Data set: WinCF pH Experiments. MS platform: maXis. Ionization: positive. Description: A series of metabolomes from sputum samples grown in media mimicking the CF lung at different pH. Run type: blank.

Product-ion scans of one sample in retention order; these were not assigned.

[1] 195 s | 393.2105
101.1131:124|129.0751:112|134.0961:122|149.0256:188|161.0462:82|164.9239:110|172.9980:130|174.1503:118|177.0426:98|179.1037:86|183.0787:104|191.0663:124|193.0746:66|201.0241:74|220.9562:112|221.0656:68|226.1246:96|228.0627:130|241.0798:56|249.1400:72|257.1637:124|259.0671:62|267.1699:88|272.8567:118|275.1699:110|276.1171:106|282.9902:84|287.1486:96|289.0347:74|313.2000:116|315.2155:96|319.6851:98|321.2330:102|332.2675:80|393.2086:999

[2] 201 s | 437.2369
129.1067:102|135.0876:90|142.9455:94|181.9828:66|185.0473:77|187.1081:109|193.9926:87|195.0322:90|197.0780:83|203.0668:78|211.0931:99|233.0791:68|233.9509:126|240.0991:80|243.0683:66|247.0452:112|248.1242:114|253.8970:73|254.1346:85|255.9059:95|269.1032:82|274.9291:71|285.1745:70|298.1179:116|313.2068:99|315.8826:133|316.2113:92|319.8448:71|321.2079:88|323.2203:92|324.8521:70|338.9789:104|341.1893:71|343.8566:75|395.2217:78|437.2360:999

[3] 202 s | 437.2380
120.0774:59|130.0594:94|136.0783:99|136.9307:111|139.0814:70|152.0411:97|153.0502:76|155.0808:66|166.9775:74|191.9299:113|205.1343:75|209.0763:76|215.8972:79|219.1014:75|224.0636:75|243.0497:92|246.0370:54|249.1116:55|251.0543:69|259.1662:57|262.0060:62|279.0912:71|286.1086:61|293.1892:82|299.0763:72|299.1863:67|300.0913:84|300.2153:58|303.1881:71|307.8959:54|338.0829:66|354.9477:59|377.2524:88|390.8199:65|391.1540:69|437.2351:999

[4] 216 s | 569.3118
143.0382:97|147.0457:98|151.0744:70|160.9930:72|161.0107:68|161.0990:70|164.9288:89|188.9944:136|247.0823:79|275.0443:123|287.0001:93|291.1300:102|295.1666:95|310.1395:132|330.0352:127|335.2523:68|344.8893:134|363.0564:98|372.9326:131|378.0441:106|392.9840:74|394.9213:78|395.0003:104|403.9994:117|441.1387:74|451.0005:97|453.0672:85|463.9423:78|464.2549:68|485.1770:74|507.3390:81|524.2682:64|532.2316:79|557.8469:115|562.6744:76|569.3140:999

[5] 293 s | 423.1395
47.0114:122|77.0391:131|136.0876:212|157.0201:150|158.9214:136|159.0518:120|160.9678:118|195.9577:136|198.0167:157|205.0573:115|209.1136:150|213.0848:111|213.1529:173|219.1572:141|223.1345:219|235.1381:113|244.0920:141|251.1255:138|251.1582:150|265.1396:141|266.1407:122|267.0884:251|267.1177:129|269.1749:122|271.0534:115|285.1543:129|287.1248:125|295.2007:141|301.0975:145|313.2191:164|318.1428:150|333.1476:189|345.2476:166|365.1920:125|381.0415:131|423.1411:999

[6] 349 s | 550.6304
83.0440:166|107.0464:145|107.0834:161|151.1454:145|158.0907:148|158.9867:166|161.1319:183|162.1327:175|164.9238:153|189.1148:156|194.0203:164|195.1322:161|215.1385:172|216.1368:169|222.9967:169|226.2650:185|227.1327:164|233.1945:166|240.1793:148|254.1378:158|257.0074:148|259.1246:156|263.0948:150|264.1631:156|279.1476:150|293.1795:153|293.2096:177|293.8875:148|294.1670:172|305.2198:172|307.1852:279|307.2096:215|309.1711:333|394.2267:193|448.0927:164|550.6306:999

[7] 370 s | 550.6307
118.1054:74|135.1126:85|142.9455:82|207.1863:103|209.1509:69|209.1940:72|216.9644:89|221.1894:71|257.2495:83|262.0959:80|265.1794:182|266.2411:75|293.2090:166|294.2281:82|295.1516:87|295.1958:80|306.8122:87|307.1588:79|307.1848:189|308.2659:96|308.3322:92|309.1694:117|309.2561:82|310.2366:789|311.1419:85|311.2372:117|312.2118:86|317.1689:74|322.2596:86|329.1582:82|347.1745:143|347.3449:86|397.1999:85|451.1989:80|516.3785:74|550.6279:999

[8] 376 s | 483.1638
95.0830:110|111.0798:108|113.0600:117|163.1517:129|173.0867:183|190.0562:181|193.0578:134|197.1365:197|198.1398:141|199.0726:108|209.1280:113|227.1088:143|241.1151:122|253.1879:155|272.1673:120|280.1580:152|290.0627:113|295.1324:129|297.2741:115|311.1310:131|313.2067:131|323.1952:145|329.1715:122|339.2863:138|340.2976:108|347.2523:117|367.2957:134|371.1229:131|387.3144:141|393.1692:155|401.2313:108|429.2747:117|443.2832:171|480.1287:122|481.0612:166|483.1655:999

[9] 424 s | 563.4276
103.0713:31|132.0391:29|175.1458:32|183.8756:29|190.1769:39|205.1285:33|235.1626:26|244.9811:29|246.1305:27|249.1950:30|263.1968:68|264.2018:57|275.0993:27|279.1944:43|291.1922:62|292.1961:48|293.2106:999|293.2660:29|294.2117:374|294.2930:29|295.2102:37|305.2041:39|305.2509:28|311.2162:30|321.2027:46|321.2407:53|322.2026:30|322.2697:126|328.1961:27|345.1942:39|345.2365:27|395.1545:27|439.2870:33|482.3265:29|504.4241:27|511.3094:27

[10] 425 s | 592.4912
99.0785:48|113.0938:55|135.0697:57|147.0457:56|149.1382:69|164.9288:55|166.0924:52|179.1088:58|213.1864:53|235.1260:48|237.1349:61|254.9306:60|255.2290:88|272.2100:54|279.2430:49|293.2078:371|294.2140:77|304.9142:53|305.2070:148|307.1885:87|315.1904:52|319.2214:94|320.2238:90|321.1431:59|321.2057:158|321.2413:131|322.2716:999|323.2771:279|325.1590:53|327.2677:57|337.1994:54|337.2484:54|345.1957:53|349.2346:51|381.2512:70|464.2679:50

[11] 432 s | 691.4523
61.0782:54|99.0824:54|111.0797:50|126.0530:57|146.9830:63|165.1688:47|203.0440:83|209.1825:49|226.1751:56|321.1565:48|321.2270:49|322.1418:47|323.1701:57|337.2029:51|346.2474:48|349.2341:140|351.2935:51|358.1981:80|363.2214:48|363.2888:46|365.1404:79|365.2361:65|365.2670:135|375.2573:59|377.2649:47|382.3376:47|388.2655:48|393.2191:61|407.2410:51|408.3501:49|421.2327:999|422.2348:242|423.0453:46|423.2377:49|427.3205:61|549.0971:54

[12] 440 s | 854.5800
85.0669:146|89.0626:239|131.0769:173|133.0871:999|149.0977:154|165.0901:144|176.1020:162|177.1178:399|204.0842:330|209.1107:165|211.1327:159|236.1603:170|248.2130:149|265.1673:271|265.2107:151|279.1906:167|280.2145:146|291.2340:627|292.2390:308|326.1860:175|335.2632:308|347.2486:162|373.1629:146|443.2705:149|467.2063:151|485.2120:170|513.2934:242|552.4981:146|557.5276:165|579.5299:191|580.5578:149|582.3074:146|630.6244:213|837.5462:298|851.6970:167|854.5823:457

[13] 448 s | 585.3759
89.1070:30|97.1018:33|106.9414:35|123.1206:33|154.1637:34|177.1190:38|184.0669:33|192.0152:37|205.0487:32|205.0867:57|205.1569:30|215.1266:32|239.2404:31|245.1864:31|258.1366:31|258.2803:62|295.8399:35|301.1412:497|302.1414:206|303.1484:55|304.1459:117|305.2054:92|306.1545:33|306.2091:36|307.2253:999|308.2279:148|308.3357:33|309.2139:40|309.2695:34|310.1954:38|313.2150:50|315.1956:38|319.1553:37|319.2218:51|329.2303:42|333.2534:33

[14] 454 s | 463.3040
79.0498:65|101.0269:71|104.0726:73|107.0606:55|112.0497:54|113.0641:58|123.1220:60|132.1075:52|133.1010:53|134.9835:54|137.0911:102|142.0555:61|148.0960:88|151.1476:53|156.0699:57|179.0315:58|184.1127:54|185.1201:56|215.0827:58|217.0961:59|223.2042:79|230.0961:63|235.9953:56|249.1960:57|251.1233:56|293.1514:52|323.6883:77|337.1605:84|337.2313:70|342.2583:56|345.2509:60|407.2740:51|416.2934:61|447.2845:51|449.2402:97|463.3032:999

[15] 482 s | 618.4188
89.0658:140|121.0639:263|147.0811:116|149.0945:120|165.0909:205|247.2052:157|264.2709:123|268.7934:113|269.2988:118|291.2324:548|292.2284:113|312.2539:143|312.3347:113|315.2247:123|320.0971:123|320.2750:114|321.1610:154|321.2411:999|322.2430:466|325.1278:118|333.2404:312|334.2448:116|335.2584:222|345.2991:152|347.2574:302|348.2673:188|349.2307:270|349.2709:350|350.2385:191|363.2560:154|363.2864:159|376.2759:118|379.2834:184|511.2552:114|615.4121:125|618.4228:150

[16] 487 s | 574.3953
118.1248:352|121.0656:510|122.0677:510|133.0881:892|147.0775:423|149.1478:352|165.0915:637|183.1699:321|193.1295:321|215.0682:316|217.1049:357|221.1568:331|247.2070:866|247.2574:382|248.2071:617|265.1718:331|272.2940:336|273.2274:606|279.2204:382|291.2361:999|293.1771:316|294.1939:341|303.2278:560|305.2449:989|306.2170:321|306.2460:372|307.2188:540|307.2698:326|315.1911:382|321.2397:754|322.2456:428|335.2612:816|335.3395:331|336.2594:403|391.2834:336|403.2305:642

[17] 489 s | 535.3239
86.9324:48|89.0544:48|94.0738:48|97.0997:52|98.9972:68|109.0297:48|111.1153:53|121.1010:48|123.1153:57|124.0833:52|127.0727:48|133.1124:53|135.0852:53|163.0576:48|166.1127:48|183.0622:63|209.1508:49|221.2248:53|225.1119:49|237.2237:54|239.1541:60|242.1886:49|263.1612:51|272.2608:53|275.1331:49|321.3322:50|326.3053:49|348.2307:52|349.2758:53|371.3677:57|457.3537:114|490.3923:51|491.3524:49|532.3858:130|533.3898:143|535.3250:999

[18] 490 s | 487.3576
71.9408:50|103.0571:95|103.1239:51|104.0685:58|121.0660:70|131.1223:66|148.0936:62|165.1687:57|170.0480:51|193.1295:56|195.1264:57|205.1164:48|219.1394:49|237.1510:50|255.2319:72|256.2619:51|267.2019:50|273.2175:48|281.1035:50|281.2602:70|289.2842:64|293.1548:53|293.2365:80|301.1938:48|304.2651:51|315.1725:50|325.2172:68|326.2505:48|328.2462:59|347.2150:57|406.3318:47|413.2166:55|439.2532:54|445.3170:57|451.2746:50|487.3604:999

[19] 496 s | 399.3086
93.0701:98|97.0642:83|98.1053:78|99.0428:98|99.0844:78|109.1030:214|117.0729:84|127.0347:92|131.0831:82|132.1055:162|135.0784:77|139.0767:73|147.1216:77|151.0060:75|151.1178:82|161.1334:84|167.0982:92|177.1278:92|184.0726:125|197.1616:73|238.0980:83|243.0434:74|247.2013:75|248.2432:74|261.2310:74|264.2437:139|264.2760:77|281.0604:111|297.2432:91|297.2930:106|310.3135:91|313.2489:88|327.2784:83|347.3449:93|368.6952:83|399.3083:999

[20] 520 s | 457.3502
86.0957:154|89.0602:75|107.0834:69|109.1013:74|118.0818:93|123.0824:87|125.0753:83|132.1050:83|134.0684:105|137.0028:69|137.0936:83|161.0663:113|162.0542:86|171.8468:73|180.0812:75|189.1312:69|191.1816:69|202.0766:82|215.1792:78|241.1969:78|245.1305:87|245.2270:74|263.2404:82|291.2693:77|295.1770:97|309.2826:86|315.1955:87|342.1153:86|406.3804:81|414.3413:73|441.3477:71|449.9671:82|455.1685:81|455.3042:78|455.3466:96|457.3504:999

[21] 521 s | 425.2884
91.0542:45|97.0677:41|100.0783:50|107.0834:41|111.0689:40|117.0924:52|125.0619:44|125.1375:45|130.1591:51|132.0988:41|140.1031:44|143.1073:42|148.0890:51|163.1163:46|175.1169:54|177.1271:44|181.1365:51|184.0698:47|207.1178:50|207.1378:43|207.2094:41|221.1394:41|229.1205:40|233.1563:41|240.2009:43|255.1792:42|261.2569:46|275.2325:46|291.1540:49|301.1391:69|319.2977:41|324.3292:115|346.2864:41|361.3000:41|423.1344:47|425.2882:999

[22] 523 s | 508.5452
95.0850:55|121.0968:32|123.0779:33|123.1000:41|131.0860:42|138.1038:43|138.9829:40|139.0532:39|140.0701:53|141.0906:31|147.1156:34|149.1309:38|152.0802:36|164.9211:37|167.1547:40|177.1588:33|204.1446:32|215.0567:34|220.1796:35|234.1852:38|238.1839:32|256.2653:47|257.2670:35|265.1331:56|284.2998:54|285.3322:38|295.1923:38|325.2748:41|326.2471:31|327.0627:37|359.2033:39|368.3823:37|462.2782:31|479.5713:39|493.7837:32|508.5448:999

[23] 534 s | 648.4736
139.0088:94|154.0083:81|165.0566:92|169.1215:89|183.0571:91|184.0698:78|203.1093:95|209.0850:85|262.2539:101|282.2182:77|293.1775:175|303.2331:94|304.1511:78|321.2922:79|333.2725:85|335.2598:97|336.3271:77|341.0095:85|349.2706:176|350.2741:91|361.2301:89|363.2486:85|364.3114:77|376.2993:82|377.2524:94|382.2417:85|387.3264:88|399.2312:78|403.2768:87|509.4549:79|576.3081:92|630.6498:82|645.4539:104|646.1290:88|646.7304:111|648.4741:999

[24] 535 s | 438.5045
81.0687:126|93.0721:213|95.0870:130|96.0509:124|109.0984:115|118.0840:186|127.1133:109|130.0889:182|162.1150:105|163.1417:136|166.1207:148|167.1420:144|180.1504:118|181.0937:113|189.1750:146|197.1814:128|213.1606:118|221.2252:107|227.0611:115|228.1828:115|231.1440:120|249.2309:105|252.9908:134|257.2306:109|273.2574:109|275.1270:109|277.2148:105|279.2374:150|309.2722:148|311.1733:107|389.3047:105|398.2668:134|401.3431:136|406.3325:126|422.3306:115|438.5044:999

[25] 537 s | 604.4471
86.0987:222|123.1200:200|131.1225:279|137.1355:241|140.0753:241|181.1312:211|184.0724:200|185.0798:264|185.1015:203|193.1572:192|213.1169:369|251.2497:234|276.2426:226|277.1354:241|286.2499:207|286.3071:471|287.2530:188|294.2148:313|297.2401:260|301.0529:200|311.2365:241|319.2623:267|320.2504:196|321.2384:350|323.3027:192|324.3052:200|332.2674:253|333.2762:309|336.1303:200|351.1530:237|391.2800:200|391.3704:219|405.3313:200|413.3831:211|513.3750:196|604.4517:999

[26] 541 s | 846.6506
89.0583:92|97.1018:74|104.1112:75|113.0579:65|117.0905:101|133.0888:184|140.0677:70|175.1010:87|177.1097:69|178.0807:63|178.1179:65|183.2122:70|184.0739:999|184.1176:70|221.1384:104|239.1421:65|263.2655:71|271.2638:97|315.2917:77|343.3185:65|351.1378:70|389.3023:62|403.3186:67|447.3257:63|448.3575:115|467.1978:63|523.4767:66|547.4888:80|618.4735:65|659.9404:69|661.6156:94|725.5518:66|780.5615:68|826.6631:62|829.6262:65|843.6787:90

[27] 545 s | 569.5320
86.1023:79|99.0602:119|101.0430:118|103.0582:71|111.0630:74|113.0832:128|117.0407:66|117.0815:59|129.0743:105|131.0868:99|137.1354:61|151.1159:68|163.0984:71|165.1050:62|169.1283:71|176.0809:62|187.1271:62|187.1543:68|189.1120:62|227.2197:75|238.2115:59|273.2374:75|283.2528:61|295.2827:74|299.2367:108|313.2936:84|317.2537:125|319.1341:61|330.2411:60|331.3002:214|359.3051:61|508.5442:62|551.5228:89|553.5131:73|554.5232:61|569.5303:999

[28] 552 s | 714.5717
86.0965:166|113.1339:173|120.0904:205|151.0547:197|177.1147:373|183.2144:272|184.0740:999|184.2179:277|186.0811:164|221.1400:197|227.2350:169|228.2365:178|266.2638:164|271.2625:301|283.1671:217|292.1007:193|359.2898:190|361.3092:262|371.2271:330|377.2970:221|389.3006:243|391.3212:289|403.3147:318|406.3338:190|419.3159:209|542.5076:245|543.4937:171|553.4286:178|554.4380:217|573.4858:193|575.5057:443|577.5137:505|578.5297:217|666.4697:171|703.5798:164|710.5146:169

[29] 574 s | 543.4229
86.0957:61|91.0522:63|118.0861:69|131.0883:71|132.1014:128|133.0805:77|149.0800:60|149.1334:61|166.1232:74|175.1511:74|193.1629:65|195.1377:67|211.1451:61|217.0905:72|233.1489:73|236.1195:85|252.1295:61|256.2686:78|264.1533:69|270.2588:66|275.0939:61|316.2926:65|321.2863:78|363.1702:73|377.3102:72|389.3868:65|391.2955:63|406.3282:72|465.3694:62|485.3305:63|497.3948:63|499.3728:88|501.4017:74|541.2952:65|541.5490:66|543.4223:999

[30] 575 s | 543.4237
70.0116:92|104.0727:78|105.0708:99|109.0755:74|115.0891:78|118.0839:118|124.0909:157|131.1155:82|137.0935:148|149.0921:73|151.1501:80|165.1190:74|167.0751:84|179.0795:77|224.0159:102|229.1565:89|256.2780:78|265.2723:81|266.2866:76|282.2381:92|283.6893:87|285.1207:74|285.3020:92|287.3117:77|289.1223:89|289.2203:80|298.2723:99|347.1857:74|354.3336:91|393.3349:74|400.9725:113|401.3428:82|434.4093:84|459.3893:74|541.5409:102|543.4239:999

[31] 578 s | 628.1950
139.1117:55|149.0437:56|184.0776:54|207.0339:64|207.0602:65|208.0290:59|223.0646:482|224.0602:131|225.0418:217|227.0471:94|266.9995:198|281.0498:270|285.0092:225|287.0081:59|297.0857:103|298.0840:59|299.0652:198|301.0600:103|303.0111:68|303.0561:65|321.1754:68|323.2842:97|341.0217:133|355.0699:999|356.0718:245|357.0677:89|359.0261:138|360.0281:87|371.1023:227|372.1013:62|373.0948:95|391.3068:59|400.9841:55|429.0962:117|430.0903:94|447.1078:73

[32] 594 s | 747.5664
89.0620:38|98.8609:33|109.1046:38|111.1196:42|115.0748:32|124.9996:42|128.0247:37|132.0916:33|159.1270:37|169.1938:35|184.0739:999|185.0777:104|192.8866:32|245.2300:39|248.2525:48|253.1372:48|264.2695:39|265.2505:54|266.2577:48|267.2671:58|308.2881:39|313.1046:34|341.2940:34|385.2692:57|390.2697:36|522.6024:39|602.5253:62|603.5353:121|603.6144:42|604.5343:144|605.5489:332|606.5531:209|607.5566:78|609.5212:74|610.6725:40|747.5620:197

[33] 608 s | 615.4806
83.0838:141|105.0707:111|118.0903:128|124.0922:100|125.0885:115|132.1029:115|133.0849:145|140.0700:119|141.0622:115|143.0049:139|149.0993:107|163.0856:111|178.1257:122|184.0723:109|188.1154:107|200.1651:92|223.1865:115|249.1835:105|279.2337:96|283.2607:105|291.1232:107|330.1724:100|364.2314:111|378.3184:105|389.2885:92|414.2115:98|451.5070:113|487.4081:96|600.4683:96|612.5798:107|612.6683:150|613.3399:120|613.4509:98|613.4865:162|613.5494:179|615.4797:999

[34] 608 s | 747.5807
83.0838:35|85.9087:41|86.0949:42|91.0787:37|95.0869:73|97.0978:35|104.1071:38|121.1006:34|122.0995:35|124.0192:35|151.1427:38|165.1688:46|184.0747:999|185.0790:66|263.2299:63|265.2570:47|272.1573:35|288.1394:36|306.2727:36|308.2963:63|335.2595:41|338.2714:40|339.2942:37|393.2322:37|571.4978:35|599.3729:36|602.5208:159|603.5291:73|604.5377:132|604.6599:38|605.5513:383|606.5516:178|607.5596:98|609.5225:42|684.4915:50|744.4238:55

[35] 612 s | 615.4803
95.0848:68|109.1003:79|113.1021:93|118.0902:94|124.0883:84|132.0977:83|133.0856:132|148.9099:70|158.1003:71|187.0942:64|189.1281:69|225.1708:66|249.1456:60|264.2680:75|266.2538:61|281.1767:69|283.1802:69|283.2672:92|284.2751:60|286.3135:64|305.2122:65|306.2445:75|308.2934:61|311.2883:73|313.2731:66|339.2821:76|419.2714:59|451.3715:73|529.4874:70|571.4640:61|586.0301:68|606.4006:60|612.5251:81|613.4433:148|613.4768:130|615.4779:999

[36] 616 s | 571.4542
87.1068:80|101.0730:88|109.1046:114|121.0705:111|122.0348:100|124.0854:88|159.0668:105|169.0413:73|188.1127:78|191.1732:75|221.1363:77|232.1001:78|265.2140:81|266.2509:80|292.2334:80|299.2996:75|300.2909:91|302.2299:84|311.3085:139|313.3087:81|330.2411:94|347.2968:103|371.2148:77|387.1853:78|397.2475:80|403.4043:83|439.4244:91|486.3029:91|515.5342:84|523.4402:97|527.4833:77|568.5818:105|568.6550:84|569.3961:77|569.5865:233|571.4534:999

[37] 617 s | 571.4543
93.0720:169|109.1004:114|110.1035:97|113.0938:132|121.1055:112|149.1091:130|150.0694:122|155.0906:104|177.1136:140|179.0875:156|185.1311:104|223.1658:110|229.0061:95|273.1881:97|295.2929:116|304.2272:173|306.2798:102|311.1765:106|318.6974:116|360.3609:95|380.0488:97|381.1618:95|421.2892:124|456.3353:106|461.4324:95|491.4630:97|498.2817:110|516.6270:122|523.5630:114|551.5500:124|568.5843:144|569.3732:100|569.4451:169|569.5251:95|569.5927:197|571.4556:999

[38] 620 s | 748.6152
66.0830:51|93.0720:55|96.0878:55|121.1011:49|127.1557:45|133.0850:46|134.9467:69|138.1382:46|139.0860:46|154.0946:46|165.1612:50|184.0746:999|185.0766:174|186.0735:99|197.1365:49|227.2047:70|265.2508:122|267.2683:62|308.3148:55|338.2797:46|357.1943:55|385.2750:66|387.2831:70|400.2682:54|404.3590:48|439.5036:45|603.5153:144|604.5357:104|605.5472:486|606.5546:161|607.5568:214|609.5258:59|610.5170:80|744.5582:57|745.5872:94|746.8446:55

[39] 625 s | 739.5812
77.0409:80|89.0620:82|107.0875:72|121.1056:108|147.1157:67|164.0116:141|167.1445:71|184.0741:315|186.0843:79|227.2034:69|231.1771:81|247.2340:64|259.2776:64|263.2365:61|306.2818:82|313.2728:70|323.1524:61|327.1958:66|331.2860:61|337.2755:112|479.2363:72|485.4093:66|577.5446:69|585.5145:62|586.7579:63|597.4805:131|598.4859:102|599.5024:244|600.5145:80|601.5176:999|601.6530:131|602.5203:255|602.6536:68|603.5402:80|616.4929:68|680.5074:79

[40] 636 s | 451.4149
83.0827:549|88.0779:648|95.0830:657|97.0967:711|109.1025:801|117.0751:495|119.0883:468|135.0829:576|137.1307:513|140.0724:522|147.0196:495|173.1337:522|178.1682:486|179.1487:477|179.1939:531|198.2209:468|214.2557:693|235.1015:549|242.2909:513|254.2775:513|258.2783:567|290.2488:495|300.3218:513|302.2955:450|319.2982:540|323.2988:585|364.3680:459|390.3853:549|395.2452:468|407.4026:585|408.4746:549|436.4901:639|449.1940:567|449.2481:477|449.3387:585|449.4609:999
